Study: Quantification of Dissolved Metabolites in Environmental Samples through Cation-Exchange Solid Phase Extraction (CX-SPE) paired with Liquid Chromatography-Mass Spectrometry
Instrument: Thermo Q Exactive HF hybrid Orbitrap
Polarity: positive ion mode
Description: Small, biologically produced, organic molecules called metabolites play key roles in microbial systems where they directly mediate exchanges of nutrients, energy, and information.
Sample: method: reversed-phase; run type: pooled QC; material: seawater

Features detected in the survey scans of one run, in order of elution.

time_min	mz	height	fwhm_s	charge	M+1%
7.73	223.163	1.0e5	50	-	-
7.73	91.055	9.5e4	7	-	-
7.73	450.152	8.9e4	2	-	-
7.73	343.014	8.6e4	5	-	-
7.73	286.614	7.1e4	3	-	-
7.73	453.134	7.0e4	2	-	-
7.73	298.042	4.1e5	5	-	-
7.73	295.105	4.0e5	4	-	-
7.73	512.129	3.5e5	4	-	-
7.73	501.096	2.6e5	4	-	-
7.73	341.601	2.4e5	4	2	61
7.73	341.065	2.4e5	5	-	-
7.73	102.092	2.0e5	11	-	-
7.73	364.118	1.7e5	4	-	-
7.73	515.147	1.7e5	3	-	-
7.73	175.535	1.4e5	5	-	-
7.73	283.593	1.3e5	2	-	-
7.73	346.090	1.3e5	4	-	-
7.73	506.111	1.1e5	4	-	-
7.73	217.562	1.1e5	4	-	-
7.73	237.075	1.1e5	4	-	-
7.73	185.559	1.1e5	4	-	-
7.73	447.347	1.1e5	4	-	-
7.73	369.108	1.0e5	2	-	-
7.73	357.079	9.0e4	3	-	-
7.73	145.170	9.0e4	29	-	-
7.73	184.540	9.0e4	4	-	-
7.73	356.086	8.1e4	5	-	-
7.73	332.117	7.9e4	3	-	-
7.73	210.075	7.8e4	6	-	-
7.73	717.178	7.3e4	3	-	-
7.73	278.085	7.0e4	2	-	-
7.73	334.090	6.7e4	5	-	-
7.73	181.573	6.3e4	3	-	-
7.74	188.561	3.5e5	6	-	-
7.74	280.023	2.5e5	6	-	-
7.74	404.583	2.2e5	4	2	42
7.74	287.071	1.7e5	4	-	-
7.74	440.153	1.7e5	2	-	-
7.74	209.578	1.6e5	6	-	-
